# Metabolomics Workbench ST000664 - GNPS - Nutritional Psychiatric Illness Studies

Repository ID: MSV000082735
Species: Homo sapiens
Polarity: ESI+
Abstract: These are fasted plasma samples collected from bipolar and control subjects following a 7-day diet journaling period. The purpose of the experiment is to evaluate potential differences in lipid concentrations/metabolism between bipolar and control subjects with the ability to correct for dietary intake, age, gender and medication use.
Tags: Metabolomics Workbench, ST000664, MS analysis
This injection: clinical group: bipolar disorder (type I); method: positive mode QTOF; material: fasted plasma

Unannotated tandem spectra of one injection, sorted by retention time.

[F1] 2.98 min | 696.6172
    696.611 <100%>
    636.462 <36%>
    100.114 <15%>
    679.522 <6%>
    581.550 <6%>
    636.427 <5%>
    581.527 <4%>
    636.241 <4%>
    59.063 <3%>
    635.461 <3%>
    356.221 <3%>
    299.257 <3%>
    579.522 <2%>
    356.232 <2%>
    635.426 <2%>
    281.252 <2%>
    83.087 <1%>

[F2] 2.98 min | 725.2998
    195.036 <100%>
    725.304 <40%>
    663.467 <19%>
    603.036 <14%>
    116.968 <11%>
    116.978 <5%>

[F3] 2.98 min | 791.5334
    195.036 <100%>
    791.536 <57%>
    597.454 <45%>
    597.309 <13%>
    116.967 <6%>
    773.526 <5%>
    253.089 <4%>

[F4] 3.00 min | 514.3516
    514.347 <100%>
    205.121 <24%>
    455.272 <17%>
    219.173 <12%>
    321.209 <11%>
    149.061 <11%>
    329.132 <11%>
    441.260 <5%>
    217.184 <5%>
    100.113 <5%>
    454.223 <4%>
    107.051 <3%>
    395.252 <3%>
    261.184 <3%>
    163.111 <3%>
    385.203 <3%>
    199.169 <2%>
    380.174 <2%>

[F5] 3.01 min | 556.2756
    539.254 <100%>
    159.081 <22%>
    373.098 <12%>
    483.195 <9%>
    357.068 <8%>
    175.014 <5%>
    371.106 <5%>
    355.071 <4%>

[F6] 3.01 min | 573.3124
    217.019 <100%>
    195.038 <40%>
    573.309 <33%>
    379.280 <15%>
    555.435 <9%>
    379.298 <6%>

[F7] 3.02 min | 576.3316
    559.314 <100%>
    531.273 <96%>
    119.085 <45%>
    397.203 <28%>
    147.117 <24%>
    133.064 <14%>
    558.470 <10%>
    411.184 <10%>
    558.448 <10%>
    496.429 <9%>
    291.159 <7%>
    307.116 <7%>
    263.127 <6%>
    576.337 <6%>
    433.330 <5%>
    516.213 <5%>
    117.070 <5%>
    161.090 <5%>

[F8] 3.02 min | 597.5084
    562.491 <100%>
    281.246 <97%>
    579.500 <71%>
    59.063 <63%>
    317.268 <49%>
    299.259 <41%>
    561.483 <26%>
    544.477 <24%>
    263.241 <20%>
    580.509 <18%>
    543.473 <10%>
    245.229 <9%>
    579.416 <8%>
    319.224 <7%>
    580.486 <7%>
    526.452 <6%>
    419.345 <6%>
    125.130 <6%>

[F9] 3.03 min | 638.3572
    638.357 <100%>
    195.034 <17%>
    100.113 <12%>
    539.266 <10%>
    582.237 <7%>
    253.086 <6%>
    582.255 <5%>
    159.081 <4%>
    621.380 <4%>
    621.288 <3%>
    603.506 <3%>
    621.515 <2%>
    603.482 <2%>
    59.062 <1%>
    578.236 <1%>
    196.043 <1%>
    526.203 <1%>
    525.167 <1%>

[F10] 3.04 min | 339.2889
    339.288 <100%>
    158.994 <82%>
    219.021 <44%>
    98.977 <43%>
    256.967 <33%>
    219.055 <23%>
    279.076 <18%>
    154.931 <15%>
    195.035 <12%>
    237.034 <11%>
    214.993 <10%>
    116.972 <10%>
    196.923 <7%>
    81.071 <6%>
    321.219 <6%>
    55.058 <6%>
    159.028 <4%>
    114.963 <4%>

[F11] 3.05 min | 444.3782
    444.381 <100%>
    59.063 <57%>
    408.395 <12%>
    426.391 <2%>

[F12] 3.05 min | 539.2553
    522.441 <100%>
    159.079 <88%>
    371.053 <52%>
    417.226 <41%>
    195.034 <38%>
    521.372 <31%>
    477.266 <29%>
    282.072 <28%>
    498.288 <23%>
    175.016 <22%>
    349.315 <19%>
    184.068 <18%>
    107.054 <17%>
    282.080 <11%>
    131.081 <8%>
    479.191 <7%>
    468.414 <7%>
    223.168 <5%>

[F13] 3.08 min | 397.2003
    380.212 <100%>
    149.023 <89%>
    119.084 <62%>
    232.980 <61%>
    256.974 <46%>
    337.204 <35%>
    101.063 <31%>
    150.031 <26%>
    100.111 <23%>
    216.948 <22%>
    361.290 <22%>
    337.305 <21%>
    379.296 <15%>
    57.076 <14%>
    150.024 <14%>
    135.078 <13%>
    119.097 <12%>
    256.956 <12%>

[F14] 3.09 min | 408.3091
    250.177 <100%>
    408.306 <87%>
    221.176 <68%>
    266.171 <38%>
    406.298 <32%>
    362.305 <25%>
    81.019 <12%>
    206.149 <11%>
    195.124 <10%>
    248.159 <9%>
    391.350 <9%>
    178.120 <9%>
    149.023 <8%>
    164.105 <7%>
    94.027 <7%>
    391.281 <6%>
    192.136 <6%>
    222.184 <6%>

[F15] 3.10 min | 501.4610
    59.063 <100%>
    501.459 <68%>
    369.346 <64%>
    381.230 <43%>
    441.298 <36%>
    195.037 <32%>
    369.373 <24%>
    499.791 <16%>
    483.348 <16%>
    441.270 <15%>
    321.210 <13%>
    217.014 <12%>
    133.085 <11%>
    321.249 <9%>
    116.112 <8%>
    457.364 <5%>

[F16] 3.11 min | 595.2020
    560.475 <100%>
    401.190 <45%>
    578.482 <38%>
    595.206 <30%>
    542.464 <29%>
    559.474 <21%>
    524.461 <18%>
    59.062 <12%>
    279.230 <8%>
    577.473 <8%>
    437.405 <8%>
    541.458 <6%>
    406.385 <5%>
    495.328 <4%>
    265.203 <4%>

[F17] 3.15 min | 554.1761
    371.102 <100%>
    355.070 <73%>
    223.067 <28%>
    281.052 <27%>
    266.996 <25%>
    537.141 <14%>
    297.078 <11%>
    207.030 <10%>
    445.125 <6%>
    73.046 <5%>
    353.947 <5%>
    429.084 <5%>
    537.154 <4%>
    191.005 <4%>

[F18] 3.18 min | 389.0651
    195.036 <100%>
    116.968 <31%>
    371.053 <17%>
    389.066 <7%>
    134.979 <5%>

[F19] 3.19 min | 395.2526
    201.044 <100%>
    321.212 <92%>
    294.006 <29%>
    195.124 <27%>
    140.983 <21%>
    201.073 <20%>
    378.321 <19%>
    59.064 <15%>
    378.342 <14%>
    335.035 <13%>
    232.978 <11%>
    148.889 <9%>
    98.935 <7%>

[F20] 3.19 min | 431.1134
    237.084 <100%>
    195.036 <80%>
    116.966 <22%>
    431.107 <9%>
    237.109 <7%>
    311.151 <6%>
    321.210 <5%>

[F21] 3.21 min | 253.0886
    195.037 <100%>
    116.968 <63%>
    59.063 <29%>
    253.090 <9%>
    134.978 <5%>

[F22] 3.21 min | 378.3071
    279.098 <100%>
    378.302 <83%>
    257.969 <25%>
    256.968 <22%>
    361.313 <16%>
    201.047 <12%>
    343.228 <8%>
    195.036 <7%>
    214.955 <5%>
    361.345 <4%>

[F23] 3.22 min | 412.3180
    218.019 <100%>
    217.018 <91%>
    275.258 <52%>
    412.320 <35%>
    100.113 <34%>
    232.985 <31%>
    293.005 <21%>
    352.321 <17%>
    352.040 <16%>
    107.074 <9%>
    89.062 <8%>
    395.266 <7%>
    250.985 <7%>
    330.254 <6%>
    148.891 <6%>
    352.299 <6%>
    395.290 <5%>
    83.088 <5%>

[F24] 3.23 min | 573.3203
    573.319 <100%>
    195.038 <91%>
    217.019 <54%>
    161.135 <34%>
    532.224 <19%>
    133.101 <10%>
    513.180 <9%>
    119.086 <9%>
    411.183 <9%>
    379.288 <7%>
    397.210 <7%>
    305.173 <6%>
    295.218 <6%>
    556.473 <5%>
    556.308 <5%>
    116.966 <5%>
    201.045 <4%>
    411.043 <4%>

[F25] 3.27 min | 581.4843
    581.490 <100%>
    195.036 <35%>
    521.248 <23%>
    236.979 <16%>
    59.062 <15%>
    479.344 <13%>
    461.325 <13%>
    501.369 <10%>
    545.495 <9%>
    237.071 <9%>
    527.480 <9%>
    443.319 <8%>
    521.361 <7%>
    521.267 <6%>
    563.511 <5%>
    545.519 <5%>
    196.041 <5%>
    521.289 <5%>

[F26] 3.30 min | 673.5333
    329.243 <100%>
    673.534 <58%>
    367.284 <18%>
    389.262 <5%>

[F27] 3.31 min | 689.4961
    629.479 <100%>
    689.499 <33%>
    345.219 <14%>
    405.233 <11%>

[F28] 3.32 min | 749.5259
    689.499 <100%>
    749.518 <74%>
    629.478 <52%>
    465.249 <33%>
    615.455 <15%>
    405.228 <12%>
    391.217 <9%>
    647.508 <5%>
    367.286 <5%>

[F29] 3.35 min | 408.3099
    250.178 <100%>
    221.175 <80%>
    408.308 <52%>
    266.172 <26%>
    362.302 <25%>
    81.019 <15%>
    206.151 <11%>
    220.167 <10%>
    178.119 <8%>
    192.136 <6%>
    248.161 <6%>
    164.103 <6%>
    249.173 <6%>
    150.090 <5%>
    294.167 <5%>
    94.026 <5%>
    236.161 <5%>
    222.183 <5%>

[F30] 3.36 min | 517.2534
    517.251 <100%>
    232.979 <27%>
    457.193 <6%>
    457.296 <6%>
    323.225 <5%>
    481.381 <3%>
    195.038 <2%>
    475.181 <2%>
    250.994 <1%>
    59.061 <1%>
